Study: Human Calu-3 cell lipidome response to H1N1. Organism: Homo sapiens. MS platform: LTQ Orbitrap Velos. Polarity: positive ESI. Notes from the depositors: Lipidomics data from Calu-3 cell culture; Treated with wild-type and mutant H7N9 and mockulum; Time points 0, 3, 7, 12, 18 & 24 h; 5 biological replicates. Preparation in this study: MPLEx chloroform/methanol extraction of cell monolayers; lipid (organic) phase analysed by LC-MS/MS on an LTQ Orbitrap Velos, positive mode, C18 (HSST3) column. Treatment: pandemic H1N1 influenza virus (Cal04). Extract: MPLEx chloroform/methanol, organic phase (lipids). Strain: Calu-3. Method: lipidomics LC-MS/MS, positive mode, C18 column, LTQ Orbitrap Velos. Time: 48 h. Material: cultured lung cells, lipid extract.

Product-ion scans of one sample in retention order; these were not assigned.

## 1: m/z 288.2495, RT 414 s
#MZ	Intensity
106.085	10000
177.065	590
178.068	1858
227.197	3525
270.239	374
288.249	2102

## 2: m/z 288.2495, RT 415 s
#MZ	Intensity
88.105	1488
106.089	10000
227.260	2661
270.252	2568
271.145	1852

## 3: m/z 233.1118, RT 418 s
#MZ	Intensity
119.079	764
125.020	891
135.077	456
137.116	401
145.132	628
148.053	328
159.056	456
167.139	574
171.171	516
173.138	2119
175.166	1071
176.151	729
177.084	1193
187.009	1224
191.169	1157
191.942	322
192.958	650
197.190	847
215.174	10000
216.150	999

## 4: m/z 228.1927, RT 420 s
#MZ	Intensity
175.133	2966
193.118	8105
210.145	1305
211.119	10000

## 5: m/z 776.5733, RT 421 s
#MZ	Intensity
364.218	332
555.362	463
590.317	472
591.565	10000
616.173	358
732.795	402
733.840	384
742.255	431
744.308	434
748.457	308
758.318	1044
768.272	1052
774.405	567

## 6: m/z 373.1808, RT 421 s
#MZ	Intensity
101.058	748
111.043	3333
129.053	837
169.083	1796
187.094	10000
227.124	1006
245.134	368
373.180	2007

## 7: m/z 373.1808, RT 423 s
#MZ	Intensity
111.051	331
129.069	417
131.006	310
169.003	594
186.964	10000
217.012	300
227.110	2839
239.185	516
251.186	329
261.195	927
263.089	487
269.032	326
281.273	438
313.151	648
313.932	635
315.090	1050
327.406	382
328.673	787
329.917	351
331.154	465
337.308	392
350.778	311
355.184	4033
356.306	1688
357.133	2524

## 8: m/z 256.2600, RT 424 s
#MZ	Intensity
105.103	559
130.117	332
133.008	853
143.166	324
171.122	754
173.984	572
196.167	721
198.135	543
210.151	948
211.187	413
212.909	329
214.020	672
215.044	606
218.034	340
220.238	920
221.127	452
228.137	970
238.211	10000
239.198	6035
239.942	5493
241.090	568
250.273	742

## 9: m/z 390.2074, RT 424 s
#MZ	Intensity
113.058	1277
118.040	1444
119.084	670
128.951	431
188.162	332
211.072	10000
298.056	411
343.199	615

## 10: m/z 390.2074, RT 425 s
#MZ	Intensity
113.082	406
191.087	341
210.981	3672
227.200	765
235.219	306
263.309	415
273.158	382
305.044	1179
320.158	632
326.207	327
329.913	1043
330.958	456
332.335	323
345.201	414
346.110	568
348.028	657
354.223	719
355.410	574
372.279	3525
373.216	10000
380.895	827

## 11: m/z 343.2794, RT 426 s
#MZ	Intensity
101.069	432
119.030	2551
143.186	582
169.053	439
199.143	323
219.127	450
223.154	492
225.115	341
231.092	5889
239.250	317
240.217	6108
243.060	10000
251.235	377
269.098	626
273.246	575
282.204	531
283.109	1779
287.166	1226
289.754	424
294.328	312
297.251	965
299.127	845
308.323	519
311.348	544
313.034	344
315.128	354
325.228	4910
326.253	1754

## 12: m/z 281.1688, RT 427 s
#MZ	Intensity
95.084	130
104.991	282
105.032	1667
109.100	136
121.099	77
123.078	69
123.115	155
131.847	53
135.114	71
147.078	114
147.114	73
149.130	79
151.109	91
161.057	93
161.133	59
165.042	53
165.124	73
169.045	76
171.110	69
182.115	624
217.155	60
232.731	57
245.093	87
263.104	160
263.152	77
263.194	157
265.016	86
281.168	10000
